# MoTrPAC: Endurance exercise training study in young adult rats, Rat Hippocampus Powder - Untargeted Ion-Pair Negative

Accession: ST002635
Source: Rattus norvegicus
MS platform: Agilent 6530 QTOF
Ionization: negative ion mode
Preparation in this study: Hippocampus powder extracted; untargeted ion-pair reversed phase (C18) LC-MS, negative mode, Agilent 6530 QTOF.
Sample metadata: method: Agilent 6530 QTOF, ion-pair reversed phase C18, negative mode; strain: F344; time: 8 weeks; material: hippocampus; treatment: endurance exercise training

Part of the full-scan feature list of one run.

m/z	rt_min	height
454.223	17.03	1.7e3
538.197	17.03	1.6e3
529.274	17.05	4.5e3
983.816	17.05	3.6e3
510.254	17.05	3.2e3
652.503	17.05	3.0e3
614.251	17.05	2.7e3
835.528	17.05	2.4e3
1067.836	17.05	2.0e3
818.583	17.05	1.9e3
731.532	17.05	1.6e3
513.231	17.05	1.4e3
665.548	17.05	1.2e3
613.560	17.06	4.7e3
895.772	17.06	4.3e3
359.295	17.06	4.1e3
535.223	17.06	4.1e3
465.176	17.06	3.3e3
753.524	17.06	2.8e3
734.505	17.06	2.6e3
873.777	17.06	2.2e3
507.279	17.06	1.8e3
699.228	17.06	1.7e3
620.200	17.06	1.7e3
636.426	17.06	1.7e3
977.774	17.06	1.6e3
1070.809	17.06	1.6e3
467.173	17.06	1.4e3
759.477	17.06	1.3e3
702.203	17.06	1.2e3
649.527	17.08	4.9e3
425.276	17.08	4.2e3
428.251	17.08	4.1e3
756.499	17.08	2.8e3
889.520	17.08	2.6e3
431.226	17.08	2.5e3
617.226	17.08	2.1e3
611.276	17.08	1.6e3
1065.819	17.08	1.4e3
958.628	17.08	1.1e3
1029.873	17.10	4.0e3
426.279	17.10	2.2e3
1011.859	17.10	1.7e3
494.331	17.10	1.6e3
867.583	17.10	1.5e3
1069.597	17.10	1.5e3
932.509	17.13	2.8e3
958.966	17.13	2.7e3
947.969	17.13	2.7e3
937.483	17.13	2.6e3
863.575	17.13	1.2e3
794.578	17.13	1.2e3
775.586	17.13	1.1e3
817.573	17.15	2.2e3
778.582	17.15	1.6e3
572.311	17.15	1.3e3
564.344	17.16	4.3e3
957.474	17.16	1.9e3
956.634	17.16	1.7e3
615.534	17.16	1.7e3
948.967	17.16	1.3e3
391.284	17.18	3.3e3
394.257	17.18	3.0e3
1139.017	17.18	1.8e3
882.514	17.18	1.6e3
476.261	17.18	1.6e3
810.495	17.18	1.4e3
796.512	17.18	1.2e3
593.548	17.18	1.2e3
328.196	17.18	1.1e3
977.911	17.20	2.4e3
886.581	17.20	1.7e3
1180.002	17.20	1.6e3
544.284	17.20	1.5e3
733.552	17.20	1.4e3
734.620	17.20	1.3e3
1137.513	17.21	4.0e3
1105.038	17.21	3.9e3
834.647	17.21	1.2e3
1115.018	17.23	1.3e3
862.569	17.23	1.2e3
815.540	17.23	1.2e3
817.529	17.25	2.2e3
838.544	17.25	1.4e3
1181.008	17.25	1.2e3
850.639	17.25	1.2e3
446.331	17.26	4.4e3
910.545	17.26	1.1e3
409.312	17.28	4.5e3
913.522	17.28	1.7e3
743.639	17.28	1.2e3
556.981	17.30	1.4e3
926.566	17.30	1.3e3
857.553	17.30	1.2e3
472.348	17.31	3.9e3
916.592	17.33	1.3e3
914.576	17.35	1.5e3
919.564	17.35	1.3e3
863.488	17.36	4.0e3
812.596	17.38	2.9e3
1076.534	17.38	2.6e3
835.543	17.38	2.4e3
845.564	17.38	2.2e3
886.592	17.38	2.1e3
858.570	17.38	1.5e3
946.558	17.40	1.1e3
427.322	17.41	3.4e3
780.552	17.43	3.1e3
933.506	17.43	2.1e3
778.505	17.43	1.3e3
472.004	17.46	3.0e3
925.579	17.46	1.4e3
877.555	17.46	1.4e3
738.521	17.46	1.1e3
